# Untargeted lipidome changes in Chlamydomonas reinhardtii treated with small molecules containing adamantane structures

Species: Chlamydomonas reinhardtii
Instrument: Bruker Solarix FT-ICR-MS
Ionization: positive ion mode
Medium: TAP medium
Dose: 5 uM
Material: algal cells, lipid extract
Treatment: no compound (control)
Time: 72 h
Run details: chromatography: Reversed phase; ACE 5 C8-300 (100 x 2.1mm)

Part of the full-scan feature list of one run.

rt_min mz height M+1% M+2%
54.20 1924.222 3.0e6 - -
54.24 1936.700 5.9e6 - -
54.24 1932.522 5.3e6 - -
54.24 647.240 2.7e6 - -
54.24 647.708 2.1e6 - -
54.28 1936.726 5.6e6 - -
54.28 1932.559 5.1e6 - -
54.29 647.278 1.9e6 - -
54.38 1940.902 4.7e6 - -
54.42 1932.534 5.2e6 - -
54.42 646.720 2.2e6 - -
54.44 1928.349 4.2e6 - -
54.44 647.189 2.8e6 - -
54.44 647.656 2.1e6 - -
54.48 1924.274 2.7e6 - -
54.49 647.234 2.7e6 - -
54.50 1945.162 3.0e6 - -
54.58 1936.759 5.9e6 - -
54.60 647.197 2.4e6 - -
54.67 766.532 1.7e6 - -
54.76 1928.423 4.2e6 - -
54.82 646.775 2.0e6 - -
54.92 646.680 1.7e6 - -
55.00 647.612 1.8e6 - -
55.05 647.327 2.5e6 - -
55.05 647.796 2.0e6 - -
55.06 647.272 1.9e6 - -
55.07 1928.424 4.3e6 - -
55.09 647.380 2.4e6 - -
55.12 647.422 2.2e6 - -
55.20 647.399 2.4e6 - -
55.23 1932.545 5.5e6 - -
55.23 1924.242 3.0e6 - -
55.29 1945.133 2.9e6 - -
55.30 647.502 1.8e6 - -
55.32 1945.167 2.9e6 - -
55.38 1940.952 4.8e6 - -
55.42 647.362 2.5e6 - -
55.42 646.894 2.1e6 - -
55.42 647.830 2.1e6 - -
55.44 1932.579 5.3e6 - -
55.47 647.797 2.0e6 - -
55.53 647.442 2.4e6 - -
55.58 1924.299 3.0e6 - -
55.58 1945.188 2.9e6 - -
55.60 1936.778 5.8e6 - -
55.60 647.810 1.8e6 - -
55.63 646.948 1.7e6 - -
55.66 1928.440 4.3e6 - -
55.66 646.895 2.1e6 - -
55.79 647.973 2.5e6 - -
55.79 647.505 2.0e6 - -
55.83 648.365 1.7e6 - -
55.87 1932.633 5.3e6 - -
55.88 1924.326 3.1e6 - -
55.89 1928.467 4.3e6 - -
55.91 1941.001 4.7e6 - -
56.03 1941.019 4.7e6 - -
56.04 1945.221 2.9e6 - -
56.04 648.519 1.9e6 - -
56.07 1924.342 3.0e6 - -
56.10 1928.484 4.3e6 - -
56.12 648.127 2.5e6 - -
56.12 647.658 2.0e6 99 -
56.12 648.595 1.9e6 - -
56.19 1936.822 5.8e6 - -
56.24 1940.967 4.6e6 - -
56.25 1932.593 5.2e6 - -
56.30 1928.434 4.3e6 - -
56.30 648.074 1.8e6 - -
56.40 1945.182 2.9e6 - -
56.45 648.056 2.7e6 - -
56.46 1936.736 5.8e6 - -
56.46 1924.259 3.0e6 - -
56.52 648.088 2.3e6 - -
56.52 648.555 2.0e6 - -
56.52 647.620 1.8e6 - -
56.56 1928.445 4.1e6 - -
56.62 1945.192 3.0e6 - -
56.64 648.166 2.5e6 - -
56.64 647.697 2.0e6 - -
56.64 648.636 2.0e6 - -
56.66 1940.979 4.6e6 - -
56.69 1936.783 5.9e6 - -
56.69 1924.303 3.0e6 - -
56.75 648.053 1.9e6 - -
56.85 1924.262 3.0e6 - -
56.86 1924.229 3.0e6 - -
56.89 1940.902 4.8e6 - -
56.92 1928.370 4.3e6 - -
57.00 647.847 2.6e6 - -
57.07 1932.570 5.3e6 - -
57.12 1936.760 5.8e6 - -
57.12 1924.285 2.9e6 - -
57.17 647.384 1.7e6 - -
57.18 647.367 1.8e6 - -
57.22 647.871 2.4e6 - -
57.22 647.404 1.7e6 - -
57.27 647.996 2.5e6 - -
57.31 647.555 1.8e6 - -
